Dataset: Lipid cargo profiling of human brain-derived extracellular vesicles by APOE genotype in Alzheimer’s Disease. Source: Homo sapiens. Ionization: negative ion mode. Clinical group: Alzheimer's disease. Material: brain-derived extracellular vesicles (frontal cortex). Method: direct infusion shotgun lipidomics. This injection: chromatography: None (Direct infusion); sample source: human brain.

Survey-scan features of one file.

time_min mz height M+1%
3.00 954.844 1.0e5 -
3.00 838.596 1.0e5 -
3.00 658.572 8.5e4 -
3.00 950.533 8.2e4 -
3.01 909.641 1.1e5 -
3.01 837.624 9.4e4 -
3.01 653.493 9.2e4 -
3.01 671.466 7.5e4 -
3.02 878.631 1.2e5 -
3.04 832.514 8.2e4 -
3.04 851.563 9.5e4 -
3.04 694.957 8.7e4 -
3.04 827.563 7.7e4 -
3.06 976.932 8.6e4 -
3.07 813.585 1.2e5 63
3.07 723.480 1.1e5 -
3.08 699.479 1.3e5 -
3.08 819.537 9.7e4 -
3.08 871.536 8.4e4 -
3.08 790.598 7.5e4 -
3.09 931.639 1.2e5 -
3.09 826.559 1.1e5 -
3.09 660.956 7.4e4 -
3.09 772.536 7.4e4 -
3.10 880.499 1.5e5 -
3.10 812.509 1.0e5 -
3.10 659.539 9.9e4 -
3.10 784.512 9.2e4 -
3.10 782.568 9.1e4 -
3.10 804.569 9.1e4 -
3.10 842.549 9.0e4 -
3.10 570.466 8.4e4 -
3.10 819.633 7.9e4 -
3.10 627.560 7.5e4 -
3.11 772.523 1.1e5 -
3.11 781.573 1.0e5 -
3.11 788.583 1.0e5 -
3.11 853.509 9.8e4 68
3.11 630.208 8.9e4 -
3.11 971.944 8.8e4 -
3.11 762.507 9.0e4 -
3.12 784.507 1.1e5 -
3.12 594.342 9.8e4 -
3.12 714.302 9.6e4 -
3.12 861.680 8.5e4 -
3.12 742.941 8.4e4 -
3.12 585.435 8.1e4 -
3.14 805.522 8.1e4 -
3.14 790.597 7.4e4 -
3.16 870.624 1.4e5 -
3.16 778.539 1.1e5 -
3.16 788.582 8.2e4 -
3.16 918.544 8.2e4 -
3.16 781.521 7.8e4 -
3.17 806.533 2.0e5 -
3.17 860.657 9.8e4 -
3.17 912.570 8.8e4 -
3.17 872.567 7.6e4 -
3.17 814.598 7.5e4 -
3.18 975.784 7.9e4 -
3.21 659.539 1.2e5 -
3.21 842.549 1.1e5 -
3.21 737.511 1.1e5 -
3.21 587.319 9.1e4 -
3.21 622.373 8.2e4 -
3.21 752.536 8.1e4 -
3.21 671.596 8.1e4 -
3.21 740.524 7.9e4 -
3.22 798.565 1.3e5 -
3.22 823.566 1.3e5 -
3.22 878.631 1.2e5 -
3.22 752.557 1.1e5 -
3.22 788.582 1.1e5 -
3.22 861.597 1.0e5 -
3.22 871.536 9.6e4 -
3.22 853.509 9.2e4 -
3.22 902.548 8.0e4 -
3.22 558.315 7.5e4 -
3.22 871.951 7.3e4 -
3.23 954.843 8.9e4 -
3.23 744.955 8.2e4 -
3.24 656.512 9.2e4 -
3.24 870.660 8.4e4 -
3.24 868.565 7.9e4 -
3.25 868.535 8.8e4 -
3.27 743.488 9.6e4 -
3.27 971.944 8.3e4 -
3.27 756.556 7.5e4 -
3.27 850.524 7.5e4 -
3.28 751.529 1.4e5 -
3.28 739.510 1.2e5 -
3.28 886.655 1.0e5 -
3.28 832.609 8.4e4 -
3.29 714.499 1.1e5 -
3.29 845.538 1.0e5 -
3.29 658.573 8.2e4 -
3.31 856.645 8.5e4 -
3.32 788.507 9.9e4 -
3.32 761.554 9.3e4 -
3.32 900.527 9.0e4 -
3.32 845.611 7.8e4 -
3.32 789.352 7.5e4 -
3.34 838.595 9.8e4 -
3.34 768.958 8.6e4 -
3.37 865.573 2.6e5 -
3.37 762.507 1.3e5 -
3.37 965.562 1.1e5 -
3.37 798.566 1.1e5 -
3.37 599.529 9.8e4 -
3.37 846.505 9.4e4 -
3.37 671.596 8.5e4 -
3.37 807.536 8.4e4 -
3.37 764.538 8.1e4 -
3.37 711.626 7.6e4 -
3.38 694.957 9.7e4 -
3.38 661.548 8.0e4 -
3.38 656.512 7.8e4 -
3.38 700.602 7.6e4 -
3.38 830.593 7.4e4 -
3.38 851.659 1.3e5 -
3.38 871.535 8.3e4 -
3.38 735.522 7.5e4 -
3.39 791.542 2.1e5 -
3.39 850.524 1.0e5 -
3.39 833.632 8.2e4 -
3.41 821.858 1.1e5 -
3.41 630.208 9.0e4 -
3.42 841.536 9.2e4 -
3.44 728.524 1.2e5 -
3.44 634.337 7.7e4 -
3.45 842.550 9.8e4 -
3.45 845.612 9.1e4 -
3.45 797.566 2.4e5 49
3.45 875.613 2.1e5 -
3.45 859.534 2.0e5 -
3.45 752.559 1.3e5 -
3.45 837.624 1.1e5 -
3.45 876.590 1.1e5 -
3.45 788.583 1.0e5 -
3.45 812.509 1.0e5 -
3.45 753.505 9.8e4 -
3.45 814.598 9.6e4 -
3.45 887.658 9.2e4 -
3.45 790.597 9.0e4 -
3.45 838.596 8.8e4 -
3.45 912.569 8.5e4 -
3.45 986.936 8.4e4 -
3.45 781.521 8.0e4 -
3.45 601.461 7.8e4 -
3.45 891.689 7.6e4 -
3.46 909.640 1.4e5 -
3.46 772.522 1.3e5 -
3.46 729.545 1.1e5 -
3.46 725.477 1.0e5 -
3.46 879.671 1.0e5 -
3.46 811.568 1.0e5 -
3.46 794.568 1.0e5 -
3.46 761.554 9.9e4 -
3.46 819.616 9.8e4 -
3.46 653.493 9.4e4 -
3.46 570.466 9.1e4 -
3.46 796.600 8.9e4 -
3.46 765.527 8.7e4 -
3.46 587.319 8.7e4 -
3.46 804.569 8.5e4 -
3.46 556.305 8.1e4 -
3.46 687.608 7.4e4 -
3.47 744.955 8.1e4 -
3.48 765.553 1.2e5 -
3.48 739.005 7.9e4 -
3.50 872.640 1.1e5 -
3.50 906.660 9.5e4 -
3.51 937.942 8.7e4 -
3.52 868.606 9.3e4 -
3.52 832.610 7.6e4 -
3.53 788.583 8.8e4 -
3.54 764.538 1.2e5 -
3.54 965.562 9.7e4 -
3.54 711.626 8.7e4 -
3.54 805.521 8.3e4 -
3.56 918.543 7.7e4 -
3.56 830.553 7.6e4 -
3.56 868.564 7.4e4 -
3.58 807.536 9.1e4 -
3.58 660.955 8.5e4 -
3.59 931.639 9.3e4 -
3.59 782.568 9.1e4 -
3.60 860.538 8.4e4 -
3.61 821.858 9.6e4 -
3.61 788.583 8.8e4 -
3.61 900.527 8.5e4 -
3.61 761.554 7.9e4 -
3.61 886.654 7.5e4 -
3.62 851.563 8.1e4 -
3.63 796.600 9.3e4 -
3.63 846.622 8.7e4 -
3.63 781.521 8.5e4 -
3.63 827.563 8.4e4 -
3.64 743.488 1.2e5 -
3.64 812.509 8.2e4 -
3.65 906.660 1.0e5 -
3.65 656.511 9.4e4 -
3.65 755.543 8.4e4 -
3.66 763.511 7.6e4 -
3.66 902.936 7.4e4 -
3.67 739.509 9.6e4 -
3.67 954.844 8.7e4 -
3.68 781.573 1.0e5 -
3.68 920.945 1.0e5 -
3.68 860.657 9.4e4 -
3.68 587.319 7.6e4 -
3.69 699.480 7.8e4 -
3.70 910.940 9.0e4 -
3.70 986.936 8.1e4 -
3.70 630.208 7.4e4 -
3.71 806.532 1.5e5 -
3.72 859.533 1.3e5 66
3.72 729.545 9.5e4 -
3.72 811.569 9.1e4 -
3.72 788.582 8.3e4 -
3.73 796.563 1.4e5 -
3.73 854.503 1.3e5 -
3.73 655.564 8.6e4 -
3.73 585.435 8.1e4 -
3.73 671.595 7.5e4 -
3.73 842.549 7.4e4 -
3.74 764.538 9.9e4 -
3.74 799.566 7.8e4 -
3.74 845.611 7.6e4 -
3.74 878.632 7.6e4 -
3.75 768.958 9.4e4 -
3.75 792.939 8.8e4 -
3.75 920.945 8.6e4 -
3.76 847.628 7.5e4 -
3.79 694.957 7.8e4 -
3.79 790.597 7.4e4 -
3.80 986.936 8.9e4 -
3.82 699.479 1.1e5 -
3.82 715.003 8.5e4 -
3.84 723.480 1.0e5 -
3.84 660.956 8.8e4 -
3.85 778.539 8.8e4 -
3.85 753.505 8.0e4 -
3.86 871.951 7.9e4 -
3.87 784.513 9.8e4 -
3.87 788.583 9.7e4 -
3.88 859.628 9.2e4 -
3.88 830.593 7.8e4 -
3.88 965.561 7.6e4 -
3.89 692.944 8.3e4 -
3.89 846.504 8.1e4 -
3.89 592.950 7.6e4 -
3.91 878.631 8.2e4 -
3.93 794.568 8.8e4 -
3.93 742.941 8.7e4 -
3.93 765.553 7.9e4 -
3.94 715.004 8.6e4 -
3.94 799.566 8.4e4 -
3.96 661.547 7.3e4 -
3.97 653.492 1.0e5 -
